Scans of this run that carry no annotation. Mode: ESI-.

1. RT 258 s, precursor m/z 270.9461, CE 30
78.9176 <100>, 270.9461 <3>

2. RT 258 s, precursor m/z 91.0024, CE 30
52.4077 <100>, 51.4726 <88>, 67.9511 <84>, 59.7717 <79>

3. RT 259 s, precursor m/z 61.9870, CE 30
61.9870 <100>

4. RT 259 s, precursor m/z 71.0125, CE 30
71.0125 <100>, 53.0019 <12>, 68.9969 <4>

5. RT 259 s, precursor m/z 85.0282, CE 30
55.0176 <100>, 57.0333 <55>, 85.0282 <36>, 59.5694 <7>, 67.7765 <6>

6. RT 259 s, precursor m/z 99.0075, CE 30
71.0125 <100>, 99.0076 <11>, 53.0019 <4>, 68.9968 <2>

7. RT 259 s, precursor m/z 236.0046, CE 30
61.9870 <100>, 142.9977 <11>, 173.0081 <1>

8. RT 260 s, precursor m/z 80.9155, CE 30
80.9155 <100>

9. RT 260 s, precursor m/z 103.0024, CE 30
59.0125 <100>, 103.0027 <5>, 82.7834 <1>, 83.3805 <1>, 72.3203 <1>

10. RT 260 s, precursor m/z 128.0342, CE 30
128.0342 <100>, 107.5617 <1>, 82.0283 <1>, 83.4636 <1>, 117.0364 <1>

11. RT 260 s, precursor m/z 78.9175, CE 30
78.9176 <100>

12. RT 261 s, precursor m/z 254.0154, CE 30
61.9870 <100>

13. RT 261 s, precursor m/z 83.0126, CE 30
83.0126 <100>, 55.0176 <71>, 71.0126 <3>

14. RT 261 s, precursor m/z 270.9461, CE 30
78.9176 <100>, 270.9455 <3>

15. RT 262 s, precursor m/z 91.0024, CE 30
86.4505 <100>

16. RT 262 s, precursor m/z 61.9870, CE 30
61.9870 <100>

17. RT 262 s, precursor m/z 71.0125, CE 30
71.0125 <100>, 53.0020 <11>, 68.9970 <3>

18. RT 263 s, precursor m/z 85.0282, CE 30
55.0176 <100>, 57.0334 <56>, 85.0284 <39>, 55.5210 <11>, 55.6347 <8>, 51.7236 <8>, 51.8634 <8>, 54.4029 <8>

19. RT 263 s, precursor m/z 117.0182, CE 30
73.0282 <100>, 117.0185 <17>, 99.9250 <12>, 99.0075 <8>

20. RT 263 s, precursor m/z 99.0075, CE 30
71.0126 <100>, 99.0075 <10>, 53.0020 <2>, 50.7287 <1>, 63.7766 <1>, 56.7941 <1>

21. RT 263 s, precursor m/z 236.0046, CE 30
61.9870 <100>, 142.9976 <11>, 173.0085 <2>, 214.1903 <1>

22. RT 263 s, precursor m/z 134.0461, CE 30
134.0461 <100>, 107.0351 <25>, 92.0242 <5>

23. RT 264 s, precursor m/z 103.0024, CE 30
59.0125 <100>, 103.0025 <6>, 53.2432 <1>, 80.7097 <1>

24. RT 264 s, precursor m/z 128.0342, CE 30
128.0342 <100>, 82.0283 <2>, 52.1711 <1>, 55.2165 <1>

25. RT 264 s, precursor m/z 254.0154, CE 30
61.9870 <100>, 213.6424 <2>

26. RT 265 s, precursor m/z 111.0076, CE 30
83.0126 <100>, 55.0176 <29>, 111.0076 <18>, 68.0142 <1>

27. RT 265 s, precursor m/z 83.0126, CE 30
83.0126 <100>, 55.0176 <77>, 64.7814 <5>

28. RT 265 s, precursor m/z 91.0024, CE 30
65.9816 <100>, 69.9371 <97>, 58.9035 <93>, 66.8801 <86>, 83.0412 <79>, 73.0301 <79>, 52.0271 <77>

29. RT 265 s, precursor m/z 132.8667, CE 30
132.8668 <100>, 72.9918 <6>, 75.0074 <4>, 115.0029 <2>, 71.0127 <1>

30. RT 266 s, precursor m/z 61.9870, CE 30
61.9870 <100>

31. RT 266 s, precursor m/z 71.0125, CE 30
71.0126 <100>, 53.0020 <11>, 68.9969 <4>

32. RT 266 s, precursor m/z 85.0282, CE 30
55.0177 <100>, 57.0334 <85>, 85.0283 <35>, 55.0860 <15>

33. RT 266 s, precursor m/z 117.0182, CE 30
73.0282 <100>, 99.9244 <21>, 117.0183 <19>, 99.0075 <12>, 74.8892 <2>

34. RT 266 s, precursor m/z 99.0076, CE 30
71.0125 <100>, 99.0076 <11>, 53.0019 <2>

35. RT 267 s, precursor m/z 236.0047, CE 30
61.9870 <100>, 142.9977 <11>, 173.0085 <1>, 214.2028 <1>

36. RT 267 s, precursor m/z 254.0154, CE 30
61.9870 <100>

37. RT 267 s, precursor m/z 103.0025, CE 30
59.0125 <100>, 103.0023 <6>, 97.8350 <1>

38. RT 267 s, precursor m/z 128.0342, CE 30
128.0342 <100>, 82.0285 <2>

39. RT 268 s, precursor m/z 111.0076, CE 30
83.0126 <100>, 55.0176 <26>, 111.0076 <18>, 71.0126 <2>

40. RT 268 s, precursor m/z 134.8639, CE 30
134.8644 <100>, 108.0386 <5>, 93.0277 <1>, 108.0314 <1>, 107.0350 <1>, 116.9074 <1>, 56.9031 <1>

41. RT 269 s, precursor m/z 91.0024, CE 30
81.8873 <100>, 61.0657 <84>, 83.0252 <83>, 74.8873 <82>, 60.9950 <74>, 74.9981 <70>, 60.9852 <68>, 60.0552 <67>, 76.9008 <64>

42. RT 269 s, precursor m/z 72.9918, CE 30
72.9919 <100>, 69.9964 <4>, 62.1219 <3>

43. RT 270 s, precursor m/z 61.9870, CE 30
61.9870 <100>

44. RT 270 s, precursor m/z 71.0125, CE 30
71.0125 <100>, 53.0020 <10>, 68.9969 <5>

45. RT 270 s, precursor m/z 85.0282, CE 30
55.0177 <100>, 57.0333 <68>, 85.0286 <24>, 82.2837 <18>, 60.8747 <17>

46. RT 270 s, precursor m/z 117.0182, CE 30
73.0282 <100>, 99.9247 <25>, 117.0185 <17>, 99.0077 <11>

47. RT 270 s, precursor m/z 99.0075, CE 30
71.0126 <100>, 99.0076 <11>, 53.0020 <2>, 81.1124 <1>

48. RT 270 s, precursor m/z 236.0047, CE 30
61.9870 <100>, 142.9977 <11>, 212.8916 <2>, 173.0082 <2>

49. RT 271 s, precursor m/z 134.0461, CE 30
134.0461 <100>, 107.0351 <24>, 92.0242 <5>

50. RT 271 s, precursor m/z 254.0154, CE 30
61.9870 <100>, 142.9977 <1>

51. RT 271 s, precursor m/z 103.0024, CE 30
59.0125 <100>, 103.0027 <6>, 83.3325 <1>, 95.6048 <1>, 66.6038 <1>

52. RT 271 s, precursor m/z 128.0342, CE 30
128.0342 <100>, 82.0282 <3>, 94.4041 <2>, 73.8030 <2>, 122.4621 <1>, 95.4392 <1>

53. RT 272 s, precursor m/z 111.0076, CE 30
83.0126 <100>, 55.0176 <27>, 111.0077 <17>, 71.0126 <1>

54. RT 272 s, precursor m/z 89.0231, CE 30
89.0231 <100>, 59.0125 <27>, 71.0126 <10>

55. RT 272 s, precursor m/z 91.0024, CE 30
91.0290 <100>

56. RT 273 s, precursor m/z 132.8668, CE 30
132.8668 <100>, 72.9919 <5>, 75.0074 <4>, 115.0025 <1>, 71.0125 <1>

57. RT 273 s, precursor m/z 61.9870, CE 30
61.9870 <100>

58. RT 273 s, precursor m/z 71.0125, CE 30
71.0125 <100>, 53.0020 <10>, 68.9969 <4>

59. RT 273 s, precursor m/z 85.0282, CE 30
55.0177 <100>, 57.0333 <42>, 85.0285 <40>, 74.7313 <18>

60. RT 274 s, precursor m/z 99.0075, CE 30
71.0126 <100>, 99.0075 <9>, 53.0021 <4>, 90.0100 <1>, 68.9969 <1>

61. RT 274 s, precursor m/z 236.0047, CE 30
61.9870 <100>, 142.9976 <10>, 173.0087 <2>, 214.7802 <1>

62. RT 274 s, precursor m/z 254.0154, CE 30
61.9870 <100>, 215.2512 <2>

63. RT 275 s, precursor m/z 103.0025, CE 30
59.0125 <100>, 103.0027 <6>

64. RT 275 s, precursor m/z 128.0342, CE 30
128.0343 <100>, 82.0284 <2>, 65.4074 <1>, 64.9830 <1>

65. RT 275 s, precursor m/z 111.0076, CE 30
83.0126 <100>, 55.0176 <23>, 111.0078 <19>

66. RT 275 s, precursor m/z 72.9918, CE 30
72.9918 <100>, 51.2004 <4>

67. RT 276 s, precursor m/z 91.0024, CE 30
64.1812 <100>, 72.5968 <98>, 72.4772 <87>, 51.2383 <83>, 51.8069 <81>

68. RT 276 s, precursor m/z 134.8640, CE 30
134.8643 <100>, 134.8936 <12>, 135.0496 <1>, 134.8396 <1>

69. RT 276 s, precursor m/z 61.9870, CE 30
61.9870 <100>

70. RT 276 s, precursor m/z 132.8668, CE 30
132.8668 <100>, 72.9917 <4>, 75.0072 <4>, 115.0019 <1>, 71.0124 <1>

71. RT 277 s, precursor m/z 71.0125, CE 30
71.0126 <100>, 53.0019 <12>, 68.9969 <5>, 65.0353 <1>

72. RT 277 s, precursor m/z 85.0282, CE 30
55.0177 <100>, 57.0334 <25>, 85.0281 <22>, 50.2960 <15>, 78.3354 <14>

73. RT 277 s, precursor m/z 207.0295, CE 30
119.0491 <100>, 207.0297 <57>, 163.0392 <19>

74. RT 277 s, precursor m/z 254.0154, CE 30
61.9870 <100>

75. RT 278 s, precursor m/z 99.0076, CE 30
71.0125 <100>, 99.0076 <11>, 53.0021 <4>, 68.9969 <2>

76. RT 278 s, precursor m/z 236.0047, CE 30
61.9870 <100>, 142.9976 <11>, 173.0083 <1>

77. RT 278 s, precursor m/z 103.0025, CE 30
59.0125 <100>, 103.0027 <6>, 93.1058 <1>

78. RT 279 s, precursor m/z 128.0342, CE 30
128.0343 <100>, 82.0287 <1>, 84.0443 <1>, 85.8925 <1>, 104.1145 <1>, 63.0124 <1>

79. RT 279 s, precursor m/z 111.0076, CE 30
83.0126 <100>, 55.0176 <31>, 111.0076 <19>, 71.0126 <1>

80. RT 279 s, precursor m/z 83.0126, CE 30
83.0126 <100>, 55.0176 <78>, 71.0125 <5>, 65.9392 <2>

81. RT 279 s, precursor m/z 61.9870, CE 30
61.9870 <100>

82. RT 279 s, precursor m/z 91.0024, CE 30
69.9147 <100>, 62.1523 <86>

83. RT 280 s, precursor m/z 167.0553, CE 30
99.0076 <100>, 71.0125 <90>, 123.0554 <7>, 88.0277 <3>

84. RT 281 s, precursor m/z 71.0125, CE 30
71.0125 <100>, 53.0019 <12>, 68.9970 <4>

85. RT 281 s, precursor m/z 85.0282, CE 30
55.0176 <100>, 57.0332 <54>, 85.0284 <38>, 82.8597 <6>, 60.4765 <6>, 52.3675 <6>, 63.1937 <6>, 55.4023 <6>, 71.1906 <5>

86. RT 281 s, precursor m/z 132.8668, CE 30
132.8668 <100>, 115.0025 <3>, 75.0075 <2>, 72.9919 <2>, 71.0125 <2>

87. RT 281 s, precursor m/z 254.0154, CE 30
61.9870 <100>, 142.9980 <1>

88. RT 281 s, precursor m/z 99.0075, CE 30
71.0126 <100>, 99.0078 <13>, 53.0018 <3>, 89.6858 <2>, 69.7072 <2>, 95.6598 <2>

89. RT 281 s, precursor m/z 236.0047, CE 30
61.9870 <100>, 142.9976 <10>, 173.0085 <1>

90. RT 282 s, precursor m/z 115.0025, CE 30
87.0074 <100>, 59.0125 <72>, 71.0126 <17>, 115.0021 <13>

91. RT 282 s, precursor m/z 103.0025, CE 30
59.0125 <100>, 103.0027 <4>

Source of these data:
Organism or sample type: Arabidopsis thaliana
Instrument: Thermo Q Exactive HF hybrid Orbitrap
This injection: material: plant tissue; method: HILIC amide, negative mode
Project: Arabidopsis Nit1 knockout metabolomics
Repository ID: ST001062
